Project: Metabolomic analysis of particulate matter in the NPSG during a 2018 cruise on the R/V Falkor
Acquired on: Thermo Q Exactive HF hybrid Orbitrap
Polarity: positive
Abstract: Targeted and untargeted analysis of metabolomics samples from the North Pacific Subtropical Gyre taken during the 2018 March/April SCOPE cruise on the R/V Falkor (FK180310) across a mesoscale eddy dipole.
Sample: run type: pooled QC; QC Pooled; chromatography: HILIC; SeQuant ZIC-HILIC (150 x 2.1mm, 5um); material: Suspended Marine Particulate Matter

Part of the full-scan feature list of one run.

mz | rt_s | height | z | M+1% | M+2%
115.087 | 872 | 1.3e5 | - | - | -
111.056 | 872 | 1.3e5 | - | - | -
112.087 | 872 | 1.2e5 | - | - | -
117.103 | 872 | 9.9e4 | - | - | -
128.082 | 872 | 8.5e4 | - | - | -
100.087 | 872 | 6.4e4 | - | - | -
152.082 | 872 | 6.2e4 | - | - | -
165.114 | 872 | 6.1e4 | - | - | -
101.108 | 872 | 6.0e4 | - | - | -
133.097 | 872 | 5.7e4 | - | - | -
139.087 | 872 | 5.4e4 | - | - | -
138.066 | 872 | 5.1e4 | - | - | -
153.102 | 872 | 5.1e4 | - | - | -
102.067 | 872 | 4.4e4 | - | - | -
127.098 | 872 | 4.3e4 | - | - | -
143.154 | 873 | 3.3e4 | - | - | -
167.143 | 874 | 4.0e4 | - | - | -
95.546 | 875 | 3.6e4 | - | - | -
149.082 | 875 | 3.3e4 | - | - | -
95.049 | 875 | 6.8e4 | - | - | -
242.977 | 875 | 4.5e4 | - | - | -
173.117 | 877 | 3.6e4 | - | - | -
390.212 | 877 | 3.6e4 | - | - | -
184.105 | 877 | 3.4e4 | - | - | -
145.935 | 877 | 3.3e4 | - | - | -
360.202 | 878 | 4.3e4 | - | - | -
327.180 | 878 | 3.8e4 | - | - | -
140.997 | 878 | 3.3e4 | - | - | -
292.139 | 879 | 4.2e4 | - | - | -
338.218 | 879 | 4.2e4 | - | - | -
86.072 | 880 | 4.0e4 | - | - | -
207.138 | 881 | 4.2e4 | - | - | -
107.050 | 881 | 3.8e4 | - | - | -
267.977 | 881 | 3.7e4 | - | - | -
397.973 | 882 | 5.2e4 | - | - | -
280.176 | 882 | 5.2e4 | - | - | -
287.149 | 882 | 3.9e4 | - | - | -
366.212 | 882 | 3.9e4 | - | - | -
207.102 | 882 | 3.3e4 | - | - | -
294.155 | 882 | 3.2e4 | - | - | -
230.175 | 883 | 3.5e4 | - | - | -
272.186 | 884 | 4.4e4 | - | - | -
223.097 | 885 | 3.8e4 | - | - | -
73.077 | 885 | 3.8e4 | - | - | -
318.155 | 885 | 3.6e4 | - | - | -
295.191 | 886 | 3.9e4 | - | - | -
175.112 | 886 | 3.8e4 | - | - | -
160.097 | 887 | 4.0e4 | - | - | -
202.108 | 887 | 3.6e4 | - | - | -
95.546 | 887 | 3.3e4 | - | - | -
183.078 | 889 | 3.7e4 | - | - | -
95.050 | 890 | 6.4e4 | - | - | -
165.064 | 891 | 1.2e5 | - | - | -
273.170 | 891 | 3.7e4 | - | - | -
98.097 | 891 | 3.4e4 | - | - | -
438.999 | 891 | 3.4e4 | - | - | -
147.081 | 891 | 3.4e4 | - | - | -
299.149 | 892 | 4.1e4 | - | - | -
226.144 | 892 | 3.8e4 | - | - | -
286.165 | 892 | 3.7e4 | - | - | -
300.181 | 892 | 3.7e4 | - | - | -
113.096 | 892 | 3.5e4 | - | - | -
136.087 | 893 | 4.0e4 | - | - | -
304.212 | 893 | 3.3e4 | - | - | -
160.097 | 894 | 4.2e4 | - | - | -
207.138 | 894 | 4.1e4 | - | - | -
247.961 | 894 | 3.3e4 | - | - | -
100.087 | 895 | 4.0e4 | - | - | -
112.062 | 895 | 3.6e4 | - | - | -
60.058 | 896 | 7.6e4 | - | - | -
95.049 | 897 | 6.3e4 | - | - | -
207.102 | 898 | 3.8e4 | - | - | -
410.239 | 898 | 3.8e4 | - | - | -
115.557 | 898 | 3.8e4 | - | - | -
138.066 | 898 | 3.6e4 | - | - | -
159.016 | 901 | 4.0e4 | - | - | -
223.097 | 901 | 3.7e4 | - | - | -
106.066 | 901 | 3.7e4 | - | - | -
275.149 | 901 | 3.6e4 | - | - | -
315.180 | 902 | 4.5e4 | - | - | -
130.098 | 902 | 4.0e4 | - | - | -
143.030 | 902 | 3.9e4 | - | - | -
139.087 | 902 | 3.5e4 | - | - | -
135.067 | 902 | 3.2e4 | - | - | -
137.060 | 903 | 5.2e4 | - | - | -
366.212 | 903 | 4.2e4 | - | - | -
140.004 | 904 | 1.7e5 | - | - | -
408.223 | 904 | 6.1e4 | - | - | -
213.099 | 904 | 5.2e4 | - | - | -
394.244 | 904 | 4.9e4 | - | - | -
299.149 | 904 | 4.2e4 | - | - | -
144.052 | 904 | 4.1e4 | - | - | -
167.071 | 904 | 3.8e4 | - | - | -
119.069 | 904 | 3.8e4 | - | - | -
216.123 | 904 | 3.8e4 | - | - | -
121.966 | 904 | 3.7e4 | - | - | -
294.155 | 904 | 3.5e4 | - | - | -
93.022 | 904 | 3.4e4 | - | - | -
299.185 | 904 | 3.3e4 | - | - | -
271.008 | 905 | 8.5e4 | - | - | -
